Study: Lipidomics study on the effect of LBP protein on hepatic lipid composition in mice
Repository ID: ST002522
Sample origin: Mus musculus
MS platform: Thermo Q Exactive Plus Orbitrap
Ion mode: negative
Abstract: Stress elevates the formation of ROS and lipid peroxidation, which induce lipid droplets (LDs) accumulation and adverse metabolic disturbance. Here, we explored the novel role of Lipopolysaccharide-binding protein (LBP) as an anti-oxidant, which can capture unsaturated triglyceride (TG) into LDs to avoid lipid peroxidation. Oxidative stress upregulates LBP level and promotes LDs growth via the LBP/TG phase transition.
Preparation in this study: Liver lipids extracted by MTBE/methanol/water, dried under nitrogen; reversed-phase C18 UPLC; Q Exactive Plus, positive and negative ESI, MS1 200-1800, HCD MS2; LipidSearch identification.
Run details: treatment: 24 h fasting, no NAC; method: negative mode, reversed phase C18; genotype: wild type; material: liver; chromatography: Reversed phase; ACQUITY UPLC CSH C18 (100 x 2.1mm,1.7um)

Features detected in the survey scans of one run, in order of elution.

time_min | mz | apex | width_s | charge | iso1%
9.51 | 702.507 | 4.0e5 | 12 | - | -
9.51 | 608.526 | 3.1e5 | 8 | - | -
9.51 | 723.442 | 2.3e5 | 5 | - | -
9.53 | 293.176 | 6.5e5 | 20 | - | -
9.53 | 1586.117 | 4.8e5 | 5 | 1 | 112
9.53 | 230.646 | 3.9e5 | 5 | - | -
9.53 | 822.440 | 3.3e5 | 5 | - | -
9.53 | 687.497 | 3.0e5 | 11 | - | -
9.53 | 782.499 | 2.5e5 | 5 | - | -
9.53 | 824.547 | 2.3e5 | 7 | - | -
9.53 | 1582.121 | 2.3e5 | 7 | 1 | 89
9.53 | 311.223 | 1.5e5 | 34 | - | -
9.55 | 709.505 | 8.0e5 | 5 | - | -
9.55 | 820.511 | 5.9e5 | 8 | - | -
9.55 | 265.148 | 5.8e5 | 7 | - | -
9.55 | 699.474 | 5.1e5 | 5 | - | -
9.55 | 737.514 | 4.1e5 | 9 | - | -
9.55 | 816.517 | 3.7e5 | 4 | - | -
9.55 | 208.064 | 3.6e5 | 7 | - | -
9.55 | 236.105 | 1.1e5 | 11 | - | -
9.58 | 1612.152 | 8.3e5 | 5 | 1 | 108
9.58 | 814.597 | 4.7e5 | 7 | 1 | 43
9.58 | 271.228 | 3.2e5 | 77 | - | -
9.58 | 814.553 | 1.3e5 | 8 | - | -
9.60 | 1482.087 | 4.2e5 | 5 | 1 | 62
9.60 | 778.963 | 2.1e5 | 5 | - | -
9.60 | 328.236 | 1.1e5 | 8 | - | -
9.62 | 1509.161 | 7.2e5 | 5 | 1 | 118
9.62 | 715.575 | 3.5e5 | 5 | - | -
9.62 | 716.578 | 3.2e5 | 5 | - | -
9.62 | 795.551 | 2.0e5 | 5 | - | -
9.62 | 770.554 | 1.6e5 | 8 | - | -
9.62 | 285.207 | 1.4e5 | 33 | - | -
9.62 | 221.154 | 1.1e5 | 12 | - | -
9.64 | 1535.177 | 3.3e5 | 5 | 1 | 117
9.64 | 295.228 | 1.5e5 | 36 | - | -
9.64 | 867.597 | 1.2e5 | 7 | - | -
9.66 | 1638.169 | 2.9e5 | 7 | 1 | 101
9.66 | 249.978 | 1.8e5 | 44 | - | -
9.69 | 842.594 | 8.9e5 | 7 | 1 | 56
